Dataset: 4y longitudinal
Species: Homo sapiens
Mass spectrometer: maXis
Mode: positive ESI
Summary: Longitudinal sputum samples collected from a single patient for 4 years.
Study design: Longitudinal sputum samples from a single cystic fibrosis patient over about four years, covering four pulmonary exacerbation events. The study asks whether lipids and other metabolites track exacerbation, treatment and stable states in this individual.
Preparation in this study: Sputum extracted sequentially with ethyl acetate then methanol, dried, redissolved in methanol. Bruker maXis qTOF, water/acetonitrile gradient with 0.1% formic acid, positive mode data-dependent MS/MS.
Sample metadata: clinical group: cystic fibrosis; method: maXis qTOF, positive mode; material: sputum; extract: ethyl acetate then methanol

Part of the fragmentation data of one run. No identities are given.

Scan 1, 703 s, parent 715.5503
# mz	relative abundance
90.977	9
158.969	12
186.054	7
193.083	8
226.955	30
238.947	8
239.964	16
242.922	12
243.935	8
265.962	12
285.920	8
293.150	11
295.841	10
310.925	11
337.938	8
362.929	8
363.286	11
375.938	10
378.919	10
404.920	7
410.941	7
420.871	9
435.895	9
447.202	7
466.871	7
502.883	8
511.930	7
532.995	8
534.858	7
647.565	100
648.558	44
660.802	8
672.988	8
711.581	7
712.700	9
713.643	7

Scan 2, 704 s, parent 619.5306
# mz	relative abundance
116.051	15
158.961	14
200.957	11
212.978	9
219.101	7
226.955	39
239.964	16
265.971	10
268.300	9
279.229	11
282.310	11
313.274	5
327.246	10
336.930	10
341.308	20
345.158	9
347.187	11
363.306	15
364.292	9
366.952	13
401.953	18
420.889	8
424.920	5
434.885	8
436.926	14
437.854	7
494.576	13
505.377	13
510.566	19
540.007	13
613.685	5
614.973	8
616.497	5
617.463	7
619.533	100

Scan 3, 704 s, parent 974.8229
# mz	relative abundance
135.004	22
158.963	20
226.956	72
242.929	28
265.958	23
285.140	20
294.939	24
309.983	25
330.169	25
346.290	21
362.929	38
381.298	30
405.913	20
430.916	85
431.923	34
498.908	57
499.911	24
525.925	24
546.813	23
564.844	29
566.892	100
586.820	20
619.513	23
620.549	23
649.569	24
676.876	21
702.875	44
743.884	24
745.578	27
768.571	24
793.987	20
796.254	23
837.282	24
838.469	22
970.837	20
971.867	21

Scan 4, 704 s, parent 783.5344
# mz	relative abundance
129.990	14
147.962	19
158.968	34
163.052	15
184.073	68
189.055	17
200.960	17
216.923	15
226.954	67
242.929	14
294.950	14
333.962	14
336.925	16
337.931	17
354.921	18
355.919	20
362.932	25
363.292	14
374.019	14
405.933	15
446.899	25
447.912	25
466.871	35
473.919	14
476.892	14
493.917	16
508.938	16
516.836	19
534.857	16
576.510	18
647.560	100
648.569	79
649.595	22
664.798	15
716.122	16
723.496	20

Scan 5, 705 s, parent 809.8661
# mz	relative abundance
134.093	8
135.007	17
135.102	11
136.110	8
150.128	100
158.961	7
174.938	10
184.078	11
200.956	16
208.000	8
226.953	21
230.934	9
264.927	8
265.967	15
294.949	10
336.929	26
362.932	13
401.937	10
404.922	18
405.929	7
430.894	7
430.926	15
469.934	11
536.885	7
541.131	8
560.830	7
570.862	8
625.515	15
627.518	14
647.547	12
697.646	7
749.517	7
750.530	11
751.532	14
791.404	8
806.582	8

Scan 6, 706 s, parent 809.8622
# mz	relative abundance
129.988	6
135.102	5
150.128	100
151.138	7
158.968	6
226.955	27
270.980	5
294.952	8
362.929	10
364.998	5
401.936	16
404.911	6
415.273	5
423.297	5
430.913	9
437.175	5
469.923	9
469.945	5
472.941	5
492.847	5
498.901	10
507.230	5
535.314	7
537.914	10
539.910	6
540.897	12
603.415	5
627.528	5
673.886	5
676.871	8
684.904	6
702.888	6
751.644	5
774.879	5
807.581	6
807.627	6

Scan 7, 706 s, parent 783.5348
# mz	relative abundance
129.985	30
150.132	18
158.964	16
183.088	13
184.073	67
200.955	37
226.952	36
227.958	13
239.991	15
242.926	31
265.966	25
294.940	14
306.182	18
310.919	13
336.933	17
361.272	13
362.931	20
375.942	27
430.912	15
443.083	14
447.009	16
472.898	16
514.892	14
534.847	16
597.488	16
608.407	14
614.894	17
646.560	12
647.565	100
648.562	33
648.621	17
650.706	14
680.827	12
745.556	14
780.568	16
781.530	15

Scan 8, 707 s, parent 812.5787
# mz	relative abundance
90.977	9
120.082	10
135.107	9
150.129	100
151.130	25
152.135	7
153.143	12
200.949	7
208.000	13
209.001	8
226.952	27
265.965	7
270.977	12
276.936	7
294.935	7
333.951	7
336.930	18
362.930	10
366.906	9
404.914	21
430.918	12
469.930	10
472.905	8
474.937	13
527.898	8
537.923	7
582.816	7
620.533	7
679.306	8
743.591	7
748.526	7
749.515	7
750.526	10
808.559	8
809.583	10
810.608	11

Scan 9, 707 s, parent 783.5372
# mz	relative abundance
125.099	14
158.965	28
159.961	14
164.011	16
184.074	41
226.952	16
294.941	11
298.923	17
310.933	12
312.046	13
362.929	17
363.286	11
378.917	13
398.871	16
404.909	13
408.355	14
443.955	13
446.893	16
466.879	16
476.974	11
506.850	13
601.529	12
602.848	11
617.562	12
643.608	11
647.562	100
648.574	66
648.618	14
649.567	28
677.824	12
680.858	13
706.774	11
738.552	11
779.595	15
780.539	13
781.587	11

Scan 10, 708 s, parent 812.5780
# mz	relative abundance
134.102	6
135.102	7
136.005	5
136.124	6
146.986	12
150.129	100
151.129	14
184.078	12
185.076	5
208.000	6
216.934	5
226.957	11
227.955	6
265.963	11
269.152	6
336.927	15
401.943	14
404.932	13
406.916	5
430.921	8
446.887	5
469.942	5
472.904	7
498.920	6
540.883	6
570.881	5
573.208	9
582.879	6
604.564	6
648.577	6
746.480	5
752.554	6
756.869	5
809.602	7
809.772	7
810.792	5

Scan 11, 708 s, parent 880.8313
# mz	relative abundance
135.002	28
150.127	25
158.970	29
200.952	34
217.046	26
217.106	25
226.948	39
265.963	89
267.971	23
270.977	42
336.930	100
357.163	25
362.931	57
366.902	26
398.891	24
404.913	85
405.929	31
406.947	32
412.253	26
430.913	88
430.960	28
432.916	26
470.948	28
472.909	49
475.938	33
498.902	35
502.897	30
537.916	40
540.897	51
542.808	25
583.874	24
610.937	25
703.318	27
792.597	27
810.581	47
878.940	23

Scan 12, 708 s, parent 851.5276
# mz	relative abundance
135.025	12
158.965	42
183.086	13
184.076	25
226.953	100
265.115	10
265.963	13
268.956	11
304.971	13
333.958	12
336.931	15
369.174	11
376.942	14
377.984	11
378.931	15
380.964	11
430.905	12
443.913	13
446.900	29
498.910	16
514.892	11
515.897	16
566.898	11
619.527	14
624.853	12
647.569	13
648.538	16
648.586	13
695.870	12
719.823	12
748.281	13
780.577	11
783.579	10
793.583	11
811.659	11
848.787	12

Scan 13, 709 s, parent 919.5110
# mz	relative abundance
158.962	16
187.030	9
226.952	100
227.961	20
227.982	8
243.951	9
287.004	9
294.942	27
338.971	11
344.009	8
353.086	7
362.929	8
430.902	8
430.943	7
438.187	7
469.929	6
472.876	6
498.908	11
511.894	7
513.954	8
563.889	7
583.922	8
584.908	7
596.619	7
599.164	8
619.536	9
624.814	15
626.521	7
634.893	8
647.574	10
650.853	9
651.888	9
712.920	7
760.817	7
789.552	7
917.529	7

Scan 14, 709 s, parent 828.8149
# mz	relative abundance
135.002	23
158.968	35
164.145	38
184.077	30
217.105	29
218.918	23
226.953	57
228.954	25
236.156	31
243.948	27
327.188	24
336.925	28
353.883	25
354.893	37
362.931	46
377.267	23
416.921	26
417.141	23
420.888	100
421.885	26
422.883	23
472.902	26
488.873	33
498.893	37
556.852	30
558.847	22
563.010	28
566.904	26
574.849	31
606.807	28
622.547	29
647.567	44
648.581	35
697.572	28
741.866	28
772.521	22

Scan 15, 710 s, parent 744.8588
# mz	relative abundance
118.060	17
120.967	24
132.991	23
135.007	25
158.965	35
184.080	21
185.089	20
200.954	100
226.954	93
265.965	34
266.969	19
270.976	22
326.962	24
336.932	64
337.922	24
401.943	27
403.955	22
404.917	29
406.965	25
430.909	23
445.268	21
447.922	25
471.237	20
472.914	19
485.448	23
514.879	25
556.850	20
605.568	17
606.548	18
612.852	19
619.542	17
620.518	19
675.577	21
685.446	25
705.479	18
742.571	23

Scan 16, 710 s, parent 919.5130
# mz	relative abundance
90.977	5
158.969	13
160.972	8
200.952	5
226.952	100
237.123	7
270.977	5
291.224	6
294.941	16
295.184	7
299.088	7
336.929	5
430.922	5
443.935	6
451.070	6
468.933	6
472.909	8
490.874	6
504.862	6
511.912	5
512.759	8
514.898	15
515.888	7
540.900	5
620.525	5
647.556	13
648.558	6
671.316	6
674.816	5
718.991	6
798.041	5
801.857	5
828.861	5
849.617	5
916.252	5
917.601	6

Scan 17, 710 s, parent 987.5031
# mz	relative abundance
90.975	8
226.953	100
294.948	8
296.999	8
320.192	8
321.136	11
323.162	10
327.177	8
362.932	32
364.998	9
405.933	12
430.927	10
431.022	12
446.908	9
498.900	13
508.953	9
512.952	10
513.963	10
566.884	8
579.927	14
582.922	9
582.957	9
583.874	9
585.158	10
608.863	8
647.553	16
652.820	8
666.652	9
764.895	12
776.777	9
784.711	8
787.741	8
808.578	8
809.602	10
818.642	8
918.602	10

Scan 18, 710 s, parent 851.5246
# mz	relative abundance
158.964	83
159.961	10
174.941	11
184.075	9
189.139	23
200.953	11
216.920	22
223.114	17
226.042	10
226.953	100
227.949	10
228.954	12
255.104	12
265.966	10
271.983	10
294.947	10
310.922	9
335.254	12
354.898	9
362.915	12
375.956	9
377.986	10
378.896	10
430.914	15
446.898	11
473.902	10
474.937	13
514.918	10
538.823	10
582.898	10
634.873	12
643.848	13
647.571	17
648.572	9
760.789	13
785.586	10

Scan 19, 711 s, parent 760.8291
# mz	relative abundance
120.963	21
132.086	26
135.003	33
158.966	59
184.073	80
200.956	27
208.949	21
216.931	22
218.962	20
226.950	100
242.925	21
243.019	21
270.979	22
272.989	23
284.908	28
294.934	27
352.895	44
362.933	21
397.231	26
404.924	24
420.893	25
422.016	24
422.892	23
472.899	22
488.861	21
490.879	21
547.380	21
552.299	21
570.862	19
576.844	26
582.903	25
620.523	21
625.625	28
647.543	23
686.734	21
757.642	22

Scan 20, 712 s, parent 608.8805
# mz	relative abundance
123.042	14
132.986	15
150.124	13
158.964	28
197.976	11
200.953	100
201.952	10
202.951	7
221.150	9
226.951	11
242.923	8
265.964	28
267.047	9
267.958	18
268.962	8
269.992	13
270.979	17
283.120	9
283.267	13
310.932	12
335.294	8
336.930	9
363.179	9
401.236	9
407.848	9
413.260	9
420.885	7
435.180	10
445.264	7
494.572	10
505.238	9
527.802	7
540.367	10
566.590	8
577.849	8
605.431	10

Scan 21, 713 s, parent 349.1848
# mz	relative abundance
140.958	18
144.982	6
150.136	17
177.053	9
199.094	17
207.823	6
213.060	12
303.188	11
349.188	100

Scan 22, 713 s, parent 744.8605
# mz	relative abundance
117.031	30
122.101	33
129.993	38
184.075	35
200.948	26
226.953	81
227.946	33
243.938	24
265.972	27
270.967	24
336.927	90
338.960	36
353.202	31
362.932	36
378.888	24
401.922	26
402.956	31
404.921	47
405.913	26
407.969	24
417.344	35
424.863	31
430.920	51
469.926	60
470.925	26
472.909	100
474.935	24
474.958	26
499.911	28
510.553	25
515.882	27
537.914	36
540.892	36
570.852	46
605.313	28
605.891	34

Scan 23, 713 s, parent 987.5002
# mz	relative abundance
200.952	10
226.954	79
258.907	10
294.943	16
321.165	8
362.149	11
362.927	100
363.936	10
365.257	8
365.866	11
367.154	9
472.906	8
498.897	10
566.898	10
576.310	11
582.879	9
602.843	8
630.088	8
647.554	23
648.588	15
678.897	11
715.835	8
781.569	8
786.859	8
810.571	10
849.854	11
851.854	8
852.868	12
854.840	8
854.908	8
855.841	9
879.754	8
896.831	8
911.793	10
924.771	10
983.897	12

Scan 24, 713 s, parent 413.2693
# mz	relative abundance
122.097	28
137.054	32
140.961	20
147.099	38
150.130	100
158.961	25
164.935	28
185.000	7
254.993	22
286.314	24
289.156	22
297.250	20
297.287	15
322.868	19
340.269	24

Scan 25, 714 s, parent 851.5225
# mz	relative abundance
132.993	16
135.000	18
158.966	63
169.084	14
184.070	37
186.131	15
189.148	22
197.972	15
203.113	16
226.953	100
227.175	15
227.953	12
239.967	13
242.139	17
265.970	16
333.184	17
336.932	13
362.936	22
378.900	27
378.940	13
379.908	13
397.271	14
430.947	21
472.897	13
550.916	13
579.906	15
581.880	16
582.634	13
598.867	13
619.542	13
647.565	27
648.565	13
650.594	15
694.946	18
740.744	13
796.833	15

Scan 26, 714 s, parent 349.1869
# mz	relative abundance
123.082	16
131.090	14
216.048	21
242.061	7
280.064	14
349.189	100

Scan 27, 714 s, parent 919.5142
# mz	relative abundance
151.131	15
158.963	16
226.953	98
227.955	15
293.143	10
294.943	100
294.979	16
295.944	14
336.936	17
362.933	12
373.031	14
378.157	12
430.927	15
541.441	11
566.892	10
579.956	10
602.828	11
607.921	11
647.570	13
647.891	11
648.552	10
650.604	10
676.876	11
702.858	12
714.999	9
719.871	12
737.822	11
786.836	14
788.909	11
806.796	11
854.572	13
855.154	9
861.679	10
866.909	13
874.797	12
896.777	9

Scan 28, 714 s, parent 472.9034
# mz	relative abundance
129.983	33
135.004	42
158.971	27
158.998	39
162.047	24
172.107	29
190.146	16
197.978	30
198.973	33
200.954	100
201.952	28
203.070	41
223.096	30
225.953	23
232.928	36
265.955	13
268.026	26
270.980	43
286.179	31
312.877	40
385.956	35
400.933	23
417.259	19
429.325	31
468.519	45
471.254	28
471.338	31
471.401	19

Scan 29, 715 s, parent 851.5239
# mz	relative abundance
158.964	23
158.986	12
176.976	8
184.076	21
217.008	8
226.120	8
226.953	100
242.929	11
244.918	11
265.961	8
270.983	8
292.973	8
315.003	13
354.887	10
363.142	10
366.912	10
381.302	8
400.216	8
430.923	9
447.906	7
452.242	9
472.917	11
498.892	9
508.985	8
511.871	8
526.980	8
557.851	10
558.823	11
558.998	8
580.982	10
634.883	9
649.579	9
760.361	8
780.550	9
782.644	8
799.531	8

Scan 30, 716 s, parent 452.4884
# mz	relative abundance
123.115	11
132.993	7
134.997	4
136.107	11
140.958	10
158.968	8
200.203	7
200.250	6
228.226	11
230.931	11
240.278	9
264.131	7
292.196	6
302.142	5
319.174	8
335.225	5
341.217	4
351.207	6
359.276	2
382.297	2
385.163	9
385.190	6
397.434	6
413.268	11
450.001	5
450.390	9
452.485	100

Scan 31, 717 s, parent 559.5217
# mz	relative abundance
122.952	6
150.126	6
158.964	8
200.956	6
216.918	8
218.921	14
221.926	3
222.911	8
226.951	6
230.931	8
232.922	6
235.123	8
240.917	4
243.938	8
244.971	6
289.210	9
319.156	5
324.064	7
357.148	5
358.156	6
366.902	5
371.967	3
386.179	7
425.269	9
446.290	7
517.352	4
551.374	4
556.470	6
556.554	4
557.263	5
557.437	5
559.524	100

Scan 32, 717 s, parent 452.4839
# mz	relative abundance
129.985	9
142.955	7
145.858	2
200.200	8
200.954	7
205.945	9
208.064	11
226.953	7
228.229	15
250.919	8
256.269	18
257.267	9
261.090	9
290.132	8
300.846	5
301.143	8
317.101	8
330.125	7
336.951	7
337.273	8
340.346	7
371.165	6
385.186	9
387.173	6
418.740	9
419.942	4
446.075	5
449.250	2
450.364	7
450.402	3
452.486	100

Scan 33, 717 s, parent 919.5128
# mz	relative abundance
128.960	7
150.139	6
158.965	16
226.952	100
227.856	6
227.961	11
228.951	6
230.985	9
265.968	8
270.980	12
294.942	22
307.975	6
362.925	6
379.264	7
386.860	6
391.914	7
446.996	8
447.958	10
469.940	9
514.861	7
515.909	12
556.836	6
558.843	7
559.544	7
576.874	6
580.987	9
647.546	6
648.566	7
693.801	7
702.842	6
755.523	9
780.557	6
781.558	8
793.796	6
811.585	6
840.857	6

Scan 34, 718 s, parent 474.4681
# mz	relative abundance
129.981	32
130.990	30
135.002	100
135.053	9
136.005	29
190.160	27
190.912	14
191.044	43
200.955	35
230.934	26
231.261	17
273.104	29
283.160	29
340.177	14
345.165	8
348.899	27
361.717	8
363.161	29
371.894	57
409.317	27
457.305	32
458.399	21
472.318	18
472.489	22
474.474	19

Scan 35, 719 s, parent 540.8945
# mz	relative abundance
129.987	15
135.003	33
158.968	25
162.049	9
197.969	14
200.953	100
201.963	9
202.994	9
228.951	17
238.252	16
243.941	11
251.131	11
254.285	20
265.961	10
268.303	15
270.976	22
275.160	11
282.287	9
283.277	10
284.898	13
295.150	11
299.302	12
387.110	7
388.871	11
471.241	11
474.448	15
483.525	8
483.560	7
485.290	8
492.547	7
493.553	15
497.329	11
516.881	13
538.486	11
538.583	9
539.276	7

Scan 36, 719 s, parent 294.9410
# mz	relative abundance
124.095	34
158.967	100
166.932	24
176.971	34
193.088	37
211.011	46
250.160	51
293.184	30

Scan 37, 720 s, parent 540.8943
# mz	relative abundance
123.040	17
129.984	19
132.991	7
135.006	49
140.956	13
150.122	13
158.965	22
197.983	14
200.954	100
201.952	13
226.950	18
252.912	10
254.289	13
255.289	10
265.968	16
269.982	16
270.977	15
271.013	15
282.320	15
283.283	16
286.320	15
294.941	16
298.923	14
299.312	24
300.316	13
329.973	13
403.843	8
464.513	11
473.235	13
473.400	11
476.440	11
492.529	12
520.635	12
538.602	9
539.313	10
539.392	12

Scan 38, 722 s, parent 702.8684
# mz	relative abundance
158.964	7
226.953	100
227.954	9
294.940	10
362.930	21
363.927	5
430.920	22

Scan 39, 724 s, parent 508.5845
# mz	relative abundance
90.977	3
122.103	4
129.986	6
144.927	3
162.943	3
200.947	3
202.172	2
203.028	3
205.049	2
223.908	2
226.955	3
243.283	2
255.279	2
256.299	3
265.961	3
288.209	4
295.146	3
306.952	3
309.902	3
311.952	2
322.204	3
351.174	4
366.902	3
371.156	2
378.238	2
380.331	4
388.074	2
505.216	2
505.945	1
506.330	3
506.455	2
508.585	100

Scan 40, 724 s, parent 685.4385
# mz	relative abundance
60.931	14
131.070	14
150.129	18
158.961	15
164.011	18
197.080	14
226.954	40
242.929	29
268.959	11
270.978	16
284.914	12
285.930	15
304.975	19
334.872	13
341.309	15
354.910	14
366.917	14
367.909	13
378.342	12
391.918	18
404.892	16
413.272	17
444.933	13
481.261	12
502.856	12
503.419	12
546.357	14
557.846	12
557.950	18
584.494	14
619.532	14
619.566	14
668.817	12
683.452	19
683.582	15
685.439	100
